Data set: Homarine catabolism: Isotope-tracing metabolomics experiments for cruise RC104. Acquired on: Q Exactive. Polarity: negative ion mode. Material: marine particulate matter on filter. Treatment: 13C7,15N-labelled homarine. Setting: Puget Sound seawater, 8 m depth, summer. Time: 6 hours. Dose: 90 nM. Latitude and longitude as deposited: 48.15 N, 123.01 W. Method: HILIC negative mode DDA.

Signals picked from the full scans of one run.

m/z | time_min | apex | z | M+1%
204.912 | 0.65 | 6.2e4 | - | -
246.929 | 0.65 | 2.2e4 | - | -
61.014 | 0.69 | 2.1e4 | - | -
313.909 | 0.69 | 1.5e4 | - | -
61.115 | 0.71 | 1.1e5 | - | -
211.279 | 0.71 | 5.3e4 | - | -
212.131 | 0.71 | 4.1e4 | - | -
171.102 | 0.71 | 1.3e4 | - | -
522.806 | 0.73 | 1.3e4 | - | -
136.050 | 0.78 | 6.8e4 | - | -
163.062 | 0.78 | 5.4e4 | - | -
68.013 | 0.78 | 4.9e4 | - | -
95.024 | 0.78 | 4.1e4 | - | -
138.066 | 0.78 | 3.8e4 | - | -
162.078 | 0.78 | 1.6e4 | - | -
132.019 | 0.78 | 1.6e4 | - | -
135.055 | 0.78 | 1.6e4 | - | -
138.030 | 0.78 | 1.4e4 | - | -
140.045 | 0.78 | 1.3e4 | - | -
200.093 | 0.78 | 1.2e4 | - | -
145.051 | 0.80 | 1.1e5 | - | -
92.024 | 0.80 | 1.1e5 | - | -
120.055 | 0.80 | 9.6e4 | - | -
134.035 | 0.80 | 7.2e4 | - | -
118.040 | 0.80 | 7.0e4 | - | -
150.066 | 0.80 | 6.5e4 | - | -
131.035 | 0.80 | 6.4e4 | - | -
121.051 | 0.80 | 6.4e4 | - | -
130.040 | 0.80 | 6.4e4 | - | -
133.051 | 0.80 | 6.3e4 | - | -
124.050 | 0.80 | 5.7e4 | - | -
122.035 | 0.80 | 4.3e4 | - | -
162.066 | 0.80 | 3.4e4 | - | -
212.019 | 0.80 | 3.3e4 | - | -
146.071 | 0.80 | 3.3e4 | - | -
173.082 | 0.80 | 3.0e4 | - | -
198.078 | 0.80 | 2.4e4 | - | -
189.077 | 0.80 | 2.3e4 | - | -
161.046 | 0.80 | 2.2e4 | - | -
76.987 | 0.80 | 1.8e4 | - | -
119.024 | 0.80 | 1.8e4 | - | -
61.016 | 0.80 | 1.7e4 | - | -
98.035 | 0.80 | 1.2e4 | - | -
165.077 | 0.82 | 1.7e4 | - | -
160.014 | 0.82 | 1.4e4 | - | -
211.786 | 0.82 | 1.3e4 | - | -
61.036 | 0.85 | 4.3e4 | - | -
268.924 | 0.85 | 1.6e4 | - | -
310.877 | 0.89 | 4.0e4 | - | -
312.901 | 0.89 | 1.3e4 | - | -
169.097 | 0.91 | 3.1e4 | - | -
212.361 | 0.91 | 1.4e4 | - | -
61.003 | 0.91 | 1.4e4 | - | -
337.330 | 0.93 | 1.3e4 | - | -
121.028 | 0.95 | 2.1e4 | - | -
61.003 | 0.95 | 1.6e4 | - | -
160.953 | 0.95 | 1.4e4 | - | -
144.974 | 0.97 | 7.9e4 | - | -
178.933 | 0.97 | 1.7e4 | - | -
244.905 | 0.99 | 5.6e4 | - | -
160.948 | 0.99 | 2.5e4 | - | -
212.123 | 0.99 | 1.9e4 | - | -
118.941 | 0.99 | 1.4e4 | - | -
118.040 | 1.02 | 7.5e4 | - | -
136.050 | 1.02 | 7.5e4 | - | -
133.051 | 1.02 | 7.4e4 | - | -
131.035 | 1.02 | 7.2e4 | - | -
150.066 | 1.02 | 6.9e4 | - | -
148.051 | 1.02 | 6.6e4 | - | -
171.067 | 1.02 | 5.8e4 | - | -
159.067 | 1.02 | 5.5e4 | - | -
157.051 | 1.02 | 5.4e4 | - | -
96.055 | 1.02 | 5.2e4 | - | -
108.055 | 1.02 | 4.9e4 | - | -
138.066 | 1.02 | 4.7e4 | - | -
163.062 | 1.02 | 4.6e4 | - | -
65.997 | 1.02 | 4.6e4 | - | -
97.039 | 1.02 | 4.6e4 | - | -
95.024 | 1.02 | 4.5e4 | - | -
125.034 | 1.02 | 2.9e4 | - | -
172.062 | 1.02 | 2.1e4 | - | -
162.077 | 1.02 | 2.1e4 | - | -
185.082 | 1.02 | 1.7e4 | - | -
135.055 | 1.02 | 1.6e4 | - | -
200.093 | 1.02 | 1.5e4 | - | -
61.992 | 1.02 | 1.4e4 | - | -
62.993 | 1.02 | 1.3e4 | - | -
173.082 | 1.04 | 3.4e4 | - | -
162.066 | 1.04 | 3.0e4 | - | -
164.082 | 1.04 | 1.8e4 | - | -
187.062 | 1.04 | 1.4e4 | - | -
350.870 | 1.06 | 2.7e4 | - | -
440.860 | 1.06 | 1.8e4 | - | -
272.921 | 1.06 | 1.3e4 | - | -
139.974 | 1.08 | 3.2e4 | - | -
61.015 | 1.08 | 2.3e4 | - | -
61.020 | 1.08 | 1.3e4 | - | -
87.007 | 1.08 | 1.2e4 | - | -
212.025 | 1.10 | 2.0e4 | - | -
61.036 | 1.10 | 1.9e4 | - | -
312.011 | 1.10 | 1.8e4 | - | -
294.903 | 1.12 | 8.7e4 | - | -
121.051 | 1.12 | 8.1e4 | - | -
68.013 | 1.12 | 6.5e4 | - | -
110.035 | 1.12 | 6.4e4 | - | -
108.019 | 1.12 | 4.7e4 | - | -
93.008 | 1.12 | 3.5e4 | - | -
66.008 | 1.12 | 3.1e4 | - | -
135.066 | 1.12 | 2.9e4 | - | -
416.841 | 1.12 | 2.7e4 | - | -
61.016 | 1.12 | 2.5e4 | - | -
152.045 | 1.12 | 1.6e4 | - | -
61.025 | 1.12 | 1.6e4 | - | -
474.286 | 1.12 | 1.5e4 | - | -
146.054 | 1.12 | 1.5e4 | - | -
150.030 | 1.12 | 1.4e4 | - | -
136.862 | 1.12 | 1.3e4 | - | -
133.944 | 1.12 | 1.3e4 | - | -
94.029 | 1.12 | 1.2e4 | - | -
211.066 | 1.12 | 1.2e4 | - | -
145.970 | 1.15 | 1.4e4 | - | -
94.992 | 1.15 | 1.3e4 | - | -
127.896 | 1.17 | 1.4e4 | - | -
211.279 | 1.19 | 4.8e4 | - | -
400.867 | 1.19 | 4.7e4 | - | -
313.909 | 1.19 | 1.5e4 | - | -
166.956 | 1.21 | 7.2e4 | - | -
135.035 | 1.21 | 1.7e4 | - | -
506.831 | 1.21 | 1.5e4 | - | -
172.957 | 1.21 | 1.4e4 | - | -
222.914 | 1.21 | 1.4e4 | - | -
158.955 | 1.21 | 1.2e4 | - | -
334.896 | 1.23 | 4.7e4 | - | -
212.094 | 1.25 | 1.0e5 | - | -
61.008 | 1.27 | 1.2e4 | - | -
114.935 | 1.29 | 1.4e4 | - | -
130.930 | 1.29 | 1.3e4 | - | -
95.975 | 1.31 | 6.1e4 | - | -
178.814 | 1.31 | 1.4e4 | - | -
212.112 | 1.31 | 1.2e4 | - | -
188.092 | 1.33 | 1.3e4 | - | -
365.060 | 1.36 | 1.1e5 | 1 | 18
429.072 | 1.36 | 3.7e4 | - | -
379.076 | 1.36 | 3.5e4 | - | -
445.211 | 1.36 | 2.6e4 | - | -
362.969 | 1.36 | 1.9e4 | - | -
417.022 | 1.36 | 1.3e4 | - | -
315.063 | 1.38 | 9.3e4 | - | -
123.901 | 1.38 | 8.2e4 | - | -
116.899 | 1.38 | 1.2e4 | - | -
331.058 | 1.40 | 2.0e4 | - | -
287.032 | 1.43 | 8.9e4 | - | -
387.169 | 1.43 | 5.3e4 | - | -
199.169 | 1.43 | 4.1e4 | - | -
279.127 | 1.43 | 2.4e4 | - | -
415.057 | 1.43 | 2.1e4 | - | -
96.910 | 1.43 | 1.5e4 | - | -
113.034 | 1.43 | 1.3e4 | - | -
61.016 | 1.45 | 2.6e4 | - | -
277.144 | 1.45 | 2.3e4 | - | -
385.153 | 1.45 | 1.5e4 | - | -
241.011 | 1.45 | 1.3e4 | - | -
207.069 | 1.45 | 1.3e4 | - | -
329.139 | 1.47 | 1.9e4 | - | -
323.186 | 1.47 | 1.4e4 | - | -
107.043 | 1.49 | 5.7e4 | - | -
76.987 | 1.49 | 3.2e4 | - | -
161.082 | 1.49 | 1.8e4 | - | -
269.139 | 1.49 | 1.8e4 | - | -
267.046 | 1.49 | 1.6e4 | - | -
345.170 | 1.49 | 1.5e4 | - | -
331.191 | 1.49 | 1.4e4 | - | -
133.051 | 1.51 | 5.4e4 | - | -
110.035 | 1.51 | 4.9e4 | - | -
68.013 | 1.51 | 4.9e4 | - | -
99.019 | 1.51 | 4.7e4 | - | -
251.051 | 1.51 | 4.1e4 | - | -
73.028 | 1.51 | 2.7e4 | - | -
173.082 | 1.51 | 1.6e4 | - | -
171.009 | 1.51 | 1.6e4 | - | -
241.144 | 1.51 | 1.3e4 | - | -
199.169 | 1.54 | 5.3e4 | - | -
401.087 | 1.54 | 4.3e4 | - | -
90.008 | 1.54 | 1.8e4 | - | -
110.043 | 1.54 | 1.7e4 | - | -
135.066 | 1.54 | 1.5e4 | - | -
119.010 | 1.54 | 1.4e4 | - | -
146.035 | 1.54 | 1.4e4 | - | -
333.170 | 1.54 | 1.4e4 | - | -
335.186 | 1.54 | 1.3e4 | - | -
80.010 | 1.56 | 9.4e4 | - | -
329.127 | 1.56 | 6.9e4 | - | -
162.981 | 1.56 | 6.2e4 | - | -
212.017 | 1.56 | 4.5e4 | - | -
207.066 | 1.56 | 2.9e4 | - | -
179.070 | 1.56 | 2.6e4 | - | -
119.024 | 1.56 | 1.6e4 | - | -
309.170 | 1.56 | 1.5e4 | - | -
61.004 | 1.56 | 1.5e4 | - | -
251.016 | 1.56 | 1.5e4 | - | -
